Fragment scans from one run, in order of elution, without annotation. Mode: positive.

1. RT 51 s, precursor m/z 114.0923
strong (>30%): 85.076 97.028

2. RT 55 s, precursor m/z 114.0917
strong (>30%): 114.092
medium (5-30%): 96.083

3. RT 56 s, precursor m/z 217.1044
strong (>30%): 170.047 217.103
medium (5-30%): 85.037 123.087 125.094 130.051 138.065 156.071 173.083 173.120 175.080 182.076 199.089 200.105

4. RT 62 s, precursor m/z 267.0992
strong (>30%): 267.097
medium (5-30%): 154.087 157.185 186.124 192.920 207.061 209.129 213.195 218.070 220.071 231.069 249.085 249.155 251.129

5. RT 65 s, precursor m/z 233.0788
strong (>30%): 217.114 233.078
medium (5-30%): 92.954 136.086 146.049 151.147 198.012 199.101 207.049 214.150 217.148 218.109 223.032 223.053

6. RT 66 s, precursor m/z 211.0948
strong (>30%): 105.033 149.059 211.092
medium (5-30%): 110.101 125.055 135.119 175.109 188.979 192.102 193.041 193.135 195.066 195.119 199.134

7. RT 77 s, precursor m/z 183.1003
strong (>30%): 183.098
medium (5-30%): 85.067 98.972 134.012 137.098 139.085 140.045 157.048 159.068 159.969 164.052 165.056 165.092 167.078

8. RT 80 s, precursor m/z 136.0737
strong (>30%): 136.073
medium (5-30%): 113.963

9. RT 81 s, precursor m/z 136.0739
strong (>30%): 136.073
medium (5-30%): 108.963 118.066 119.033
weak (<5%): 116.950

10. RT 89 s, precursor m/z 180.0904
strong (>30%): 124.052 142.065 163.940

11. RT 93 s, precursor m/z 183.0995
strong (>30%): 183.099
medium (5-30%): 137.099 148.974 155.075 159.969 165.088 177.979
weak (<5%): 97.065 102.968 139.076 155.127 156.883 160.052 161.967

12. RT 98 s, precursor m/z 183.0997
strong (>30%): 183.098
medium (5-30%): 105.076 109.063 123.084 125.055 131.980 137.097 141.079 147.971 155.144 159.969 165.068 172.970 177.981

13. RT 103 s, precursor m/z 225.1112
strong (>30%): 208.149 225.111
medium (5-30%): 91.055 121.073 127.109 147.106 153.093 167.140 181.081 195.033 199.090 207.115 208.957 212.069

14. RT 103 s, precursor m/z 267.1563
strong (>30%): 267.157
medium (5-30%): 120.986 153.073 173.101 208.108 209.115 245.007 250.130 253.090 265.133
weak (<5%): 140.029

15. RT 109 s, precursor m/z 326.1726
strong (>30%): 181.088 247.047 326.175
medium (5-30%): 159.078 179.121 183.099 210.121 223.059 225.107 229.069 264.164 281.096 281.176 284.186

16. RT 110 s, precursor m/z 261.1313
strong (>30%): 261.132
medium (5-30%): 86.060 118.088 137.096 171.116 173.988 194.958 195.097 206.915 213.970 227.131 227.174 235.076 247.050

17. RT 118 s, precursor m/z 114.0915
strong (>30%): 114.092
medium (5-30%): 114.016 114.118
weak (<5%): 114.051

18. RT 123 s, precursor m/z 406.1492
strong (>30%): 104.070 184.116 303.085 321.232
medium (5-30%): 151.034 164.085 166.071 233.079 260.143 264.076 290.082 291.090 304.088 316.131

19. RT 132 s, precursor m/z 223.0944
strong (>30%): 223.095
medium (5-30%): 92.061 99.043 136.037 137.995 141.129 157.090 162.942 183.069 186.086 195.064 205.074 205.117 207.015

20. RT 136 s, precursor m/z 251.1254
strong (>30%): 251.122
medium (5-30%): 112.968 135.102 145.071 167.070 169.121 185.079 190.982 194.152 197.110 205.082 217.021 217.109 235.093

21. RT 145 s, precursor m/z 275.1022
strong (>30%): 159.092 184.076 202.088 275.102
medium (5-30%): 160.077 160.097 161.104 167.071 168.087 185.078 197.111 203.088 231.110 258.081

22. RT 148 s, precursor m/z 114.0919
strong (>30%): 114.091

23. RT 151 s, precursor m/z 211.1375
strong (>30%): 94.046 95.088 105.072 109.101 110.074 127.075 135.080 149.062 150.060 175.117 175.138 177.139 193.120 195.095

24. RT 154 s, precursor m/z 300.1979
strong (>30%): 102.090 193.140 202.108 203.108 216.122 300.196
medium (5-30%): 95.084 123.116 150.062 159.064 160.072 179.105 217.126 242.138

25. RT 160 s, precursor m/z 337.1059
strong (>30%): 192.094 214.106 337.101
medium (5-30%): 120.083 121.100 172.118 175.035 202.105 213.131 247.113 255.052 277.157 294.183 335.168

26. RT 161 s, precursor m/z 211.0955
strong (>30%): 99.043 149.059 160.059 175.112 193.180 211.092
medium (5-30%): 111.121 134.105 135.117 136.079 152.113 157.103 163.074 193.130

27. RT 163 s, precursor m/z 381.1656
strong (>30%): 113.095 139.053 167.068 206.091 241.083 242.175 278.056 297.183 319.169 323.188 335.103 367.268 373.126 379.166

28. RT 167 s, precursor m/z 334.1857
strong (>30%): 334.186
medium (5-30%): 95.049 113.059 113.099 127.073 151.067 152.069 156.136 160.052 232.096 258.025 269.133 293.071 316.170

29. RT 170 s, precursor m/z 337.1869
strong (>30%): 139.049 156.137 258.085 337.185
medium (5-30%): 139.113 140.121 157.080 159.056 199.142 215.086 242.138 277.047 335.166 335.178

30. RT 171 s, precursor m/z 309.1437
strong (>30%): 307.149 309.147
medium (5-30%): 108.082 123.047 127.111 139.116 141.065 165.133 169.118 227.090 236.112 237.095 291.202 307.222

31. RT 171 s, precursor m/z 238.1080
strong (>30%): 124.041 135.103 136.994 137.094 139.064 161.099 162.132 174.104 178.046 179.071 191.071 192.099 220.068 238.111

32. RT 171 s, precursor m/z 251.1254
strong (>30%): 251.126
medium (5-30%): 99.045 111.067 125.096 139.083 144.111 169.123 178.041 184.078 193.127 201.095 215.116 217.121 219.103

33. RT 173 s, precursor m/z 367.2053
strong (>30%): 218.130 236.139 367.208
medium (5-30%): 135.084 139.057 149.098 181.055 236.017 237.145 271.136 349.178 350.163 350.199 365.155

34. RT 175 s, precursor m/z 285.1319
strong (>30%): 285.129
medium (5-30%): 95.047 141.092 144.061 149.095 163.074 172.081 179.129 194.091 208.134 209.097 214.112 237.030 282.279

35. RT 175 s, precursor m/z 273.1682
strong (>30%): 273.167
medium (5-30%): 83.051 85.023 113.101 155.075 163.074 175.106 181.120 185.109 189.132 196.831 217.188 239.138 255.802

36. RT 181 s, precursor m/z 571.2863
strong (>30%): 309.145
medium (5-30%): 181.051 285.129 303.120 307.120 307.150 310.150 311.113
weak (<5%): 169.066 220.047 225.078 305.129 311.181 341.130

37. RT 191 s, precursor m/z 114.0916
strong (>30%): 114.091
medium (5-30%): 96.959

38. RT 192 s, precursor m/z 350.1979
strong (>30%): 95.049 99.046 101.057 121.098 181.038 211.098 221.128 239.096 255.090 259.129 305.222 318.093 335.198 336.194

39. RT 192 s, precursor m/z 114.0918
strong (>30%): 114.092
medium (5-30%): 114.027 114.193 114.327
weak (<5%): 114.352

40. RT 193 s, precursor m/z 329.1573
strong (>30%): 329.157
medium (5-30%): 83.038 109.059 171.098 179.092 191.104 198.946 217.127 249.177 263.103 277.074 297.145 311.125 313.201

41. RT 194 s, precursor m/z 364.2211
strong (>30%): 123.115 133.064 141.129 173.091 182.106 197.125 230.136 248.142 257.248 267.103 273.126 301.109 325.210 349.259

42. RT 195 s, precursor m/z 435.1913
strong (>30%): 139.051 435.193
medium (5-30%): 107.050 121.039 133.063
weak (<5%): 165.052 181.051 223.101 227.116 295.092 307.176 404.167 417.163 433.230

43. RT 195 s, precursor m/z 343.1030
strong (>30%): 133.065 137.060 163.076 181.047 283.196 295.131 325.174 327.156
medium (5-30%): 100.054 165.092 176.053 182.076 237.039 273.192

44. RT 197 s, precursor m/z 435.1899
strong (>30%): 139.048 181.048 233.079 234.082 293.152 399.138 417.153 425.184
medium (5-30%): 105.033 177.088 207.061 222.088 300.902 433.266

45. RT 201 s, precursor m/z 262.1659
strong (>30%): 139.118 227.113 227.133 228.178 243.157
medium (5-30%): 179.114 179.138 187.136 225.156 243.038 243.082 243.122 247.194 257.098

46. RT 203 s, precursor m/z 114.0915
strong (>30%): 114.091
medium (5-30%): 101.727

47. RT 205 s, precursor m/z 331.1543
strong (>30%): 149.064 151.074 154.099 159.139 224.094 229.087 277.186 287.125 296.198 297.183 313.187 329.122 329.193 331.151

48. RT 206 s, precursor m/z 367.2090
strong (>30%): 367.209
medium (5-30%): 85.065 101.047 127.078 163.089 165.092 183.098 251.124 252.130 255.083 263.138 311.133 328.114 365.196

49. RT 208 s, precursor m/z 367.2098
strong (>30%): 365.191 367.210
medium (5-30%): 101.055 127.073 167.068 193.121 204.085 237.096 273.172 307.211 337.173 345.206 350.225 365.138

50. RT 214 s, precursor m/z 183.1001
strong (>30%): 183.099
medium (5-30%): 93.058 95.047 95.084 121.100 125.056 125.101 137.136 141.963 152.969 159.964 160.004 167.068

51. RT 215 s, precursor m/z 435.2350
strong (>30%): 245.138 433.222 435.241
medium (5-30%): 83.051 154.095 168.079 191.078 209.118 239.089 270.127 307.160 311.123 335.052 401.215

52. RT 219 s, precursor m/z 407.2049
strong (>30%): 251.125 391.188 407.204
medium (5-30%): 127.073 167.076 201.118 202.116 209.115 213.108 225.119 250.143 267.163 355.127 379.113

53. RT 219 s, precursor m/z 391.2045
strong (>30%): 245.140 391.209
medium (5-30%): 97.065 125.097 171.121 189.108 218.114 221.102 243.122 267.160 276.167 284.136 331.178 358.151

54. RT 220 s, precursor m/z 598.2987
strong (>30%): 184.074 598.300
medium (5-30%): 141.103 173.060 275.152 299.140 300.112 333.163 402.216 419.223 470.267 595.336 596.264 596.355

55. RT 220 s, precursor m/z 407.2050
strong (>30%): 251.127 293.143 407.205
medium (5-30%): 118.051 173.031 184.094 193.072 205.083 217.142 229.117 233.113 293.098 302.192 405.190

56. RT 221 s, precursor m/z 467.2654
strong (>30%): 155.112 196.061 227.124 257.120 265.146 291.175 465.258 467.265
medium (5-30%): 100.078 101.060 247.163 262.113 331.232 355.143

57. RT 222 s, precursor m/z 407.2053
strong (>30%): 251.126 407.206
medium (5-30%): 93.069 123.043 135.078 176.062 233.123 240.096 293.139 298.187 310.039 328.256 389.172 405.197

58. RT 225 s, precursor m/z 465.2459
strong (>30%): 195.117 245.139 279.113 310.154 336.187 382.178 445.227 463.236 465.250
medium (5-30%): 156.074 219.056 354.185 427.178 431.230

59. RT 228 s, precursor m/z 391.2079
strong (>30%): 389.196 391.206
medium (5-30%): 133.078 161.054 166.063 194.108 217.141 229.147 239.061 251.969 342.205 346.092 357.235 360.676

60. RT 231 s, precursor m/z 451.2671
strong (>30%): 431.224 449.258 451.266
medium (5-30%): 121.071 167.073 173.114 200.119 233.079 255.169 321.121 345.077 395.890 415.333 433.257

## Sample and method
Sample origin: Homo sapiens
Mass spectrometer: maXis
Time: Week 9
Method: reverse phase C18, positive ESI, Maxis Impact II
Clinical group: healthy
Material: skin swab, chest
Title: Lululemon clothes study
Repository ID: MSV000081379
